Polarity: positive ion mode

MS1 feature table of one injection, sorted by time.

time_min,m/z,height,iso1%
4.34,535.114,3.8e1,-
4.35,128.957,3.7e1,-
4.35,141.960,3.6e1,-
4.35,737.096,2.6e1,-
4.36,130.968,3.4e1,-
4.37,780.118,2.5e1,-
4.38,1566.157,6.3e1,-
4.38,197.077,6.3e1,-
4.38,105.040,4.9e1,-
4.38,781.095,1.5e1,-
4.39,337.043,5.1e1,-
4.39,664.032,3.8e1,-
4.40,773.141,3.0e1,-
4.40,147.045,2.5e1,-
4.41,1382.250,4.1e1,-
4.42,786.129,7.5e1,-
4.42,840.058,5.7e1,-
4.42,1465.181,5.4e1,-
4.42,665.045,2.6e1,-
4.42,835.127,2.4e1,-
4.43,801.122,6.9e1,-
4.43,1302.135,6.0e1,-
4.43,373.230,5.4e1,-
4.43,219.099,4.0e1,-
4.43,842.058,3.8e1,53
4.43,433.090,1.6e1,-
4.44,663.084,3.4e1,-
4.45,302.196,2.7e1,-
4.46,339.065,3.3e1,-
4.46,804.363,3.1e1,-
4.46,155.036,2.8e1,-
4.48,581.128,4.5e1,22
4.49,496.187,7.5e1,-
4.49,736.691,5.8e1,39
4.49,577.115,5.5e1,-
4.49,737.356,3.8e1,-
4.49,339.059,3.6e1,-
4.49,158.004,3.3e1,-
4.49,111.992,1.4e1,-
4.50,593.113,4.4e1,-
4.51,514.864,3.6e1,-
4.51,515.212,3.4e1,-
4.51,111.985,1.4e1,-
4.52,405.095,5.3e1,-
4.52,128.954,4.5e1,-
4.52,331.071,2.5e1,-
4.52,1366.160,2.0e1,-
4.53,682.086,6.6e1,-
4.53,851.198,4.4e1,-
4.53,182.971,1.4e1,-
4.54,566.126,2.9e1,-
4.54,309.048,1.8e1,-
4.55,147.049,2.0e1,-
4.56,102.018,1.7e1,-
4.57,480.195,3.4e1,-
4.57,114.974,1.5e1,-
4.57,496.194,6.9e1,-
4.57,130.014,1.7e1,-
4.58,632.294,2.4e1,-
4.59,302.198,6.3e1,-
4.59,789.147,5.3e1,-
4.59,111.022,3.0e1,-
4.59,186.959,2.6e1,-
4.60,143.121,2.8e1,-
4.61,158.003,3.3e1,-
4.61,110.022,1.4e1,-
4.62,163.135,3.9e1,-
4.63,370.230,4.9e1,-
4.63,356.207,3.8e1,-
4.63,481.201,3.8e1,-
4.63,374.217,3.1e1,-
4.63,206.083,1.7e1,-
4.64,153.020,1.6e1,-
4.65,670.130,6.1e1,-
4.65,594.120,5.5e1,-
4.65,137.063,4.6e1,-
4.66,577.111,6.5e1,-
4.66,342.122,5.5e1,-
4.66,755.126,1.4e1,-
4.68,303.042,6.4e1,-
4.68,540.209,3.4e1,-
4.68,578.114,2.6e1,-
4.69,149.025,1.4e1,-
4.72,316.034,2.8e1,-
4.72,611.127,1.4e1,-
4.73,448.077,3.5e1,-
4.74,832.183,3.8e1,-
4.74,735.844,2.8e1,-
4.74,102.021,1.9e1,-
4.74,699.018,1.7e1,-
4.74,409.019,1.6e1,-
4.74,177.058,1.4e1,-
4.75,433.090,4.5e1,-
4.75,141.961,3.9e1,-
4.75,153.018,1.9e1,-
4.76,344.238,5.6e1,-
4.77,802.173,3.2e1,-
4.79,186.957,2.3e1,-
4.79,186.954,3.3e1,-
4.79,581.138,1.4e1,-
4.80,111.024,3.5e1,-
4.80,596.135,3.0e1,-
4.81,207.061,3.4e1,-
4.84,855.074,5.2e1,-
4.84,428.046,2.5e1,-
4.85,854.082,4.7e1,-
4.85,802.785,3.7e1,-
4.85,815.145,3.3e1,-
4.85,833.149,2.7e1,-
4.85,1235.213,6.7e1,-
4.85,1571.302,4.5e1,-
4.85,776.179,3.0e1,-
4.85,783.100,2.4e1,-
4.86,177.052,6.8e1,-
4.86,985.176,6.6e1,-
4.86,492.097,4.8e1,-
4.86,331.599,4.5e1,-
4.86,1571.273,4.2e1,-
4.86,331.504,4.1e1,-
4.86,515.086,3.9e1,-
4.86,1565.203,3.1e1,94
4.86,798.083,2.0e1,-
4.87,1541.277,6.7e1,85
4.87,565.123,3.5e1,-
4.87,1512.278,3.4e1,41
4.87,776.773,3.2e1,-
4.87,1567.239,1.5e1,-
4.87,987.174,1.5e1,-
4.88,773.906,6.4e1,-
4.88,1594.185,3.9e1,126
4.88,211.127,2.5e1,-
4.88,546.002,2.4e1,-
4.89,793.137,6.5e1,-
4.89,413.045,2.8e1,-
4.89,797.599,2.5e1,-
4.90,158.008,2.0e1,-
4.90,525.097,2.9e1,-
4.92,625.126,2.8e1,-
4.92,348.068,2.7e1,-
4.93,141.962,3.8e1,-
4.94,225.076,3.7e1,-
4.95,565.139,2.0e1,-
4.95,319.028,1.7e1,-
4.96,355.101,7.2e1,-
4.96,112.024,1.6e1,-
4.97,154.996,1.5e1,-
4.98,113.968,5.0e1,-
4.98,347.067,4.9e1,-
4.98,128.956,4.5e1,-
4.98,596.138,2.7e1,-
4.99,700.134,6.7e1,-
4.99,110.027,1.4e1,-
5.00,336.180,2.6e1,-
5.01,158.005,3.1e1,-
5.01,795.359,1.8e1,-
5.03,209.150,7.7e1,-
5.03,371.193,5.6e1,-
5.03,130.012,1.7e1,-
5.04,738.065,3.5e1,-
5.04,112.967,1.5e1,-
5.05,655.142,7.7e1,34
5.07,186.959,2.7e1,-
5.07,131.087,1.9e1,-
5.10,579.123,6.0e1,-
5.10,113.970,5.2e1,-
5.11,447.158,3.6e1,-
5.12,115.970,1.5e1,-
5.14,358.257,4.0e1,-
5.14,191.142,3.4e1,-
5.14,133.106,2.0e1,-
5.15,393.185,4.4e1,-
5.16,112.020,1.8e1,-
5.17,774.174,5.6e1,-
5.17,793.132,2.2e1,-
5.17,378.215,1.5e1,-
5.18,141.966,4.1e1,-
5.18,626.157,1.5e1,-
5.19,601.135,4.4e1,-
5.19,656.128,1.7e1,-
5.20,111.988,1.7e1,-
5.23,801.170,3.0e1,-
5.23,123.047,2.6e1,-
5.24,401.137,4.0e1,-
5.24,105.037,3.3e1,-
5.24,111.985,1.5e1,-
5.25,102.017,1.6e1,-
5.26,891.110,7.3e1,-
5.27,149.025,2.7e1,-
5.28,1351.208,5.9e1,-
5.29,1008.145,2.6e1,-
5.29,731.218,2.1e1,-
5.29,525.089,5.8e1,-
5.29,592.016,5.7e1,-
5.29,1532.170,4.6e1,-
5.30,757.142,5.6e1,-
5.30,469.022,4.4e1,-
5.30,1241.280,3.9e1,-
5.30,522.214,3.6e1,-
5.30,330.066,3.6e1,-
5.30,509.103,3.4e1,-
5.31,588.039,7.8e1,-
5.31,301.058,1.9e1,-
5.33,942.705,2.4e1,-
5.33,943.046,1.4e1,-
5.34,416.244,5.6e1,-
5.34,186.954,3.6e1,-
5.34,149.137,2.5e1,-
5.36,801.165,2.4e1,-
5.37,115.969,1.4e1,-
5.39,158.003,3.4e1,-
5.39,110.021,1.4e1,-
5.40,128.950,4.2e1,-
5.40,867.183,1.6e1,-
5.43,775.137,3.9e1,-
5.43,112.021,1.8e1,-
5.43,720.995,1.7e1,-
5.44,684.138,1.6e1,-
5.44,776.154,1.6e1,-
5.45,721.163,1.6e1,-
5.48,711.139,3.4e1,-
5.49,742.149,2.4e1,-
5.50,130.008,2.5e1,-
5.50,115.971,1.5e1,-
5.50,158.006,3.5e1,-
5.50,740.203,2.8e1,-
5.52,712.146,2.9e1,-
5.52,963.219,2.6e1,-
5.52,834.185,1.7e1,-
5.53,491.090,4.3e1,-
5.54,285.162,2.2e1,-
5.55,128.954,4.7e1,-
5.56,715.134,7.9e1,-
5.56,771.152,5.1e1,-
5.56,835.201,6.5e1,48
5.56,451.192,2.4e1,-
5.57,595.255,1.8e1,-
5.57,111.987,1.7e1,-
5.58,317.237,4.3e1,-
5.58,186.954,3.6e1,-
5.58,112.018,1.9e1,-
5.58,102.022,1.7e1,-
5.59,110.022,1.5e1,-
5.60,234.986,2.0e1,-
5.61,431.150,1.8e1,-
5.62,741.170,3.9e1,-
5.63,742.185,2.0e1,-
5.63,130.012,1.9e1,-
5.64,564.255,1.9e1,-
5.64,527.130,1.9e1,-
5.67,771.186,7.6e1,-
5.67,159.966,1.8e1,-
5.67,437.140,2.3e1,-
5.68,743.189,3.3e1,-
5.68,815.158,1.3e1,-
5.69,130.015,1.5e1,-
5.70,141.963,3.9e1,-
5.71,741.154,3.4e1,-
5.72,768.235,2.2e1,-
5.72,773.194,6.1e1,-
5.72,580.092,2.9e1,-
5.72,711.121,2.3e1,-
5.74,111.023,5.0e1,-
5.74,917.387,1.9e1,-
5.75,186.957,3.3e1,-
5.75,102.018,1.4e1,-
5.76,213.145,3.5e1,-
5.78,413.019,4.6e1,-
5.78,429.987,1.8e1,-
5.79,595.255,2.5e1,-
5.80,271.183,2.7e1,-
5.81,130.009,1.9e1,-
5.81,1049.693,1.8e1,-
5.83,468.198,2.3e1,-
5.83,110.024,1.4e1,-
5.84,226.060,2.3e1,-
5.85,154.989,2.1e1,-
5.87,113.969,6.8e1,-
5.88,831.171,2.8e1,-
5.88,925.377,1.7e1,-
5.89,139.041,7.7e1,-
5.89,329.965,6.0e1,-
5.89,121.031,4.3e1,-
5.90,233.983,3.6e1,-
5.91,112.021,2.4e1,-
5.94,689.159,4.2e1,-
5.94,358.124,3.5e1,-
5.96,141.964,3.3e1,-
6.01,102.018,1.7e1,-
6.02,128.954,4.7e1,-
6.02,110.021,1.4e1,-
6.03,158.006,3.3e1,-
6.03,112.967,1.6e1,-
6.04,186.954,3.3e1,-
6.05,353.067,5.0e1,-
6.05,599.085,4.1e1,-
6.05,469.090,5.5e1,-
6.05,631.120,4.1e1,-
6.07,775.160,5.0e1,-
6.07,158.002,3.6e1,-
6.07,111.988,2.4e1,-
6.09,110.023,2.0e1,-
6.09,111.992,1.4e1,-
6.10,659.146,4.9e1,-
6.10,169.977,1.9e1,-
6.11,331.066,2.9e1,-
6.11,156.972,1.3e1,-
6.11,130.009,1.9e1,-
6.12,393.054,1.7e1,-
6.13,141.964,3.7e1,-
6.13,112.022,2.0e1,-
6.19,128.955,5.5e1,-
6.20,111.987,2.3e1,-
6.21,824.288,1.8e1,-
6.21,447.203,1.7e1,-
6.21,493.101,1.6e1,-
6.22,442.242,2.4e1,-
6.22,158.004,4.6e1,-
6.23,342.305,3.5e1,-
6.23,659.143,1.8e1,-
6.23,115.968,1.6e1,-
6.25,227.020,2.1e1,-
6.27,171.987,1.6e1,-
6.27,110.020,1.4e1,-
6.27,287.046,5.0e1,-
6.27,112.019,2.3e1,-
6.28,689.172,4.8e1,-
6.29,689.160,7.2e1,-
6.31,399.177,3.2e1,-
6.32,430.105,5.6e1,-
6.32,301.241,5.3e1,-
6.32,482.290,2.7e1,-
6.32,110.024,1.4e1,-
6.32,141.967,3.8e1,-
6.34,613.109,5.1e1,-
6.34,683.319,2.9e1,-
6.35,257.221,3.2e1,-
6.37,669.139,6.7e1,-
6.37,447.195,4.1e1,-
6.37,112.960,1.4e1,-
6.37,443.247,1.3e1,-
6.38,478.119,2.6e1,-
6.39,600.305,2.7e1,-
6.39,111.522,1.4e1,-
6.41,255.204,6.1e1,-
6.41,281.219,3.7e1,-
6.41,615.145,2.6e1,-
6.42,547.256,7.6e1,-
6.42,299.225,1.7e1,-
6.44,269.130,2.3e1,-
6.44,130.015,1.8e1,-
6.45,141.966,3.5e1,-
6.46,141.961,3.3e1,-
6.48,111.987,2.8e1,-
6.49,419.076,7.6e1,-
6.49,729.149,6.2e1,-
6.49,405.099,2.8e1,-
6.51,110.023,1.8e1,-
6.52,130.014,2.3e1,-
6.60,531.265,2.0e1,-
6.60,729.316,1.9e1,-
6.61,301.244,3.0e1,-
6.61,112.020,3.0e1,-
6.61,550.269,2.4e1,-
6.63,315.218,6.9e1,-
6.63,186.959,3.7e1,-
6.63,801.229,2.5e1,-
6.63,513.267,2.4e1,-
6.63,102.019,1.7e1,-
6.64,549.265,7.4e1,-
6.64,764.344,2.8e1,-
6.65,141.963,4.0e1,-
6.65,112.962,1.6e1,-
6.67,112.018,3.4e1,-
6.67,130.013,2.2e1,-
6.67,171.994,1.7e1,-
6.68,115.969,1.8e1,-
6.73,128.956,5.6e1,-
6.73,112.021,3.5e1,-
6.75,113.970,5.6e1,-
6.76,154.995,1.7e1,-
6.76,130.970,6.3e1,-
6.76,186.957,4.6e1,-
6.80,925.162,1.4e1,-
6.82,182.975,1.7e1,-
6.86,102.022,1.9e1,-
6.87,169.975,1.7e1,-
6.89,154.996,1.5e1,-
6.90,110.023,2.4e1,-
6.93,112.021,2.8e1,-
6.95,100.513,1.5e1,-
6.97,563.238,1.4e1,-
6.98,291.188,1.7e1,-
6.98,111.986,1.7e1,-
6.98,267.151,1.4e1,-
6.99,115.968,1.7e1,-
7.01,273.178,2.6e1,-
7.02,497.116,7.7e1,-
7.03,601.278,2.3e1,-
7.03,652.172,1.9e1,-
7.04,141.962,3.7e1,-
